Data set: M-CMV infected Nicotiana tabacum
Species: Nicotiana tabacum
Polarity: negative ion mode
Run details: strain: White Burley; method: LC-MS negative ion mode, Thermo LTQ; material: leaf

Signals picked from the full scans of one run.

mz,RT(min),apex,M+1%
453.5,5.21,1.1e3,-
699.6,5.21,1.1e3,-
695.7,5.21,1.0e3,-
268.5,5.21,9.4e2,-
380.5,5.21,8.9e2,-
963.4,5.21,8.3e2,-
759.0,5.21,7.6e2,-
539.4,5.21,6.3e2,-
176.2,5.21,5.0e2,-
451.5,5.22,3.0e3,37
859.8,5.22,3.0e3,-
369.3,5.22,2.1e3,-
565.3,5.22,1.7e3,-
211.2,5.22,1.5e3,-
644.9,5.22,1.3e3,-
467.4,5.22,1.2e3,-
818.2,5.22,1.1e3,-
483.5,5.22,1.1e3,-
648.5,5.22,1.1e3,-
956.5,5.22,9.4e2,-
286.4,5.22,8.9e2,-
439.4,5.22,8.2e2,-
750.6,5.22,7.8e2,-
685.1,5.23,3.7e3,-
320.4,5.23,3.3e3,-
341.3,5.23,3.2e3,-
391.5,5.23,1.8e3,-
422.4,5.23,1.2e3,-
557.5,5.23,8.3e2,-
616.6,5.23,4.8e2,-
657.2,5.24,3.9e3,33
537.3,5.24,3.3e3,-
643.1,5.24,2.4e3,-
379.3,5.24,1.5e3,-
86.2,5.24,1.4e3,-
402.3,5.24,1.2e3,-
212.3,5.24,1.1e3,-
174.1,5.24,9.7e2,-
668.3,5.24,8.4e2,-
110.1,5.24,7.6e2,-
716.6,5.24,7.0e2,-
466.4,5.24,5.9e2,-
247.2,5.24,5.4e2,-
701.5,5.25,1.5e3,-
639.0,5.25,1.4e3,-
465.5,5.25,1.2e3,-
917.5,5.25,1.0e3,-
553.4,5.25,9.5e2,-
550.6,5.25,9.2e2,-
927.4,5.25,8.5e2,-
407.5,5.25,8.3e2,-
372.6,5.25,1.3e3,-
489.7,5.25,1.2e3,-
469.4,5.25,8.6e2,-
583.5,5.25,6.7e2,-
106.2,5.26,2.9e3,-
651.5,5.26,2.4e3,-
327.3,5.26,2.0e3,-
358.3,5.26,1.7e3,-
383.5,5.26,1.7e3,-
683.4,5.26,1.7e3,-
282.4,5.26,1.3e3,-
957.5,5.26,1.1e3,-
389.3,5.26,1.0e3,-
674.5,5.26,7.7e2,-
240.3,5.26,6.1e2,-
359.3,5.27,4.3e3,-
885.0,5.27,3.0e3,-
874.3,5.27,2.5e3,-
870.7,5.27,2.3e3,-
94.1,5.27,1.8e3,-
675.4,5.27,1.8e3,-
698.6,5.27,1.8e3,-
562.7,5.27,1.3e3,-
462.5,5.27,9.9e2,-
421.3,5.27,9.5e2,-
781.5,5.27,7.9e2,-
898.3,5.27,7.2e2,-
456.5,5.28,2.1e3,-
457.3,5.28,2.1e3,-
508.7,5.28,1.3e3,-
324.4,5.28,1.3e3,-
918.5,5.28,6.7e2,-
928.3,5.29,4.1e3,-
243.3,5.29,4.0e3,-
725.6,5.29,2.6e3,-
381.1,5.29,2.0e3,-
711.5,5.29,1.9e3,-
363.2,5.29,1.4e3,-
280.4,5.29,8.8e2,-
807.4,5.29,6.8e2,-
424.4,5.29,6.2e2,-
960.7,5.29,4.3e3,-
360.2,5.29,3.8e3,-
365.4,5.29,3.3e3,-
233.2,5.29,2.9e3,-
338.8,5.29,2.8e3,-
350.4,5.29,1.8e3,-
611.6,5.29,1.5e3,-
274.3,5.29,1.4e3,-
509.2,5.29,1.3e3,-
362.2,5.29,1.3e3,-
797.6,5.29,9.1e2,-
631.9,5.29,8.0e2,-
250.4,5.30,4.2e3,-
349.2,5.30,2.9e3,-
627.5,5.30,2.1e3,-
931.9,5.30,2.0e3,-
370.6,5.30,1.5e3,-
742.6,5.30,1.5e3,-
708.8,5.30,8.5e2,-
671.2,5.31,4.5e3,-
698.3,5.31,3.5e3,40
225.2,5.31,3.5e3,-
674.7,5.31,2.2e3,-
400.8,5.31,1.9e3,-
541.4,5.31,1.7e3,-
439.5,5.31,1.6e3,-
526.6,5.31,1.5e3,-
485.4,5.31,1.3e3,-
440.5,5.31,1.1e3,-
571.3,5.31,1.0e3,-
733.6,5.31,9.3e2,-
419.5,5.31,9.0e2,-
480.5,5.31,8.3e2,-
755.4,5.31,8.2e2,-
470.5,5.31,8.0e2,-
946.9,5.32,3.1e3,-
573.3,5.32,2.3e3,-
292.4,5.32,2.2e3,-
705.1,5.32,2.0e3,-
474.7,5.32,1.4e3,-
702.6,5.32,1.2e3,-
676.4,5.32,1.2e3,-
883.7,5.32,7.0e2,-
566.6,5.32,5.4e2,-
597.6,5.32,3.0e3,-
453.5,5.32,1.1e3,-
396.3,5.33,3.4e3,-
413.2,5.33,2.9e3,-
641.4,5.33,2.4e3,-
426.4,5.33,2.4e3,-
400.1,5.33,1.8e3,-
393.7,5.33,1.8e3,-
414.3,5.33,1.4e3,-
993.4,5.33,1.1e3,-
951.6,5.33,6.8e2,-
872.4,5.34,3.1e3,-
806.5,5.34,1.5e3,-
420.6,5.34,9.9e2,-
584.1,5.34,8.8e2,-
887.3,5.35,3.5e3,-
667.5,5.35,2.6e3,-
956.9,5.35,1.4e3,-
585.5,5.35,1.2e3,-
884.4,5.35,1.1e3,-
232.2,5.35,1.1e3,-
540.4,5.35,9.1e2,-
261.3,5.35,8.8e2,-
529.4,5.35,8.6e2,-
898.5,5.35,7.5e2,-
96.1,5.35,7.3e2,-
323.3,5.35,4.0e3,-
756.7,5.35,4.0e3,42
474.5,5.35,2.5e3,-
668.6,5.35,2.3e3,69
458.7,5.35,2.2e3,-
392.7,5.35,2.0e3,-
111.2,5.35,1.6e3,-
207.2,5.35,1.4e3,-
477.5,5.35,1.3e3,-
803.2,5.35,1.3e3,-
599.5,5.35,1.1e3,-
977.1,5.35,1.0e3,-
904.7,5.35,1.0e3,-
817.7,5.35,1.0e3,-
615.6,5.35,1.0e3,-
991.7,5.35,9.8e2,-
492.6,5.35,9.6e2,-
743.4,5.35,8.7e2,-
972.8,5.35,7.0e2,-
411.5,5.36,2.4e3,-
940.8,5.36,2.2e3,-
757.1,5.36,2.2e3,-
759.0,5.36,1.8e3,-
755.6,5.36,1.6e3,-
818.4,5.36,1.3e3,-
363.3,5.36,1.3e3,-
493.6,5.36,1.3e3,-
876.7,5.36,1.3e3,-
364.4,5.36,1.2e3,-
614.6,5.36,1.1e3,-
342.4,5.36,1.0e3,-
479.6,5.36,8.4e2,-
472.4,5.36,8.3e2,-
641.7,5.37,4.1e3,-
613.6,5.37,1.7e3,-
275.4,5.37,1.6e3,-
958.7,5.37,1.5e3,-
955.4,5.37,1.3e3,-
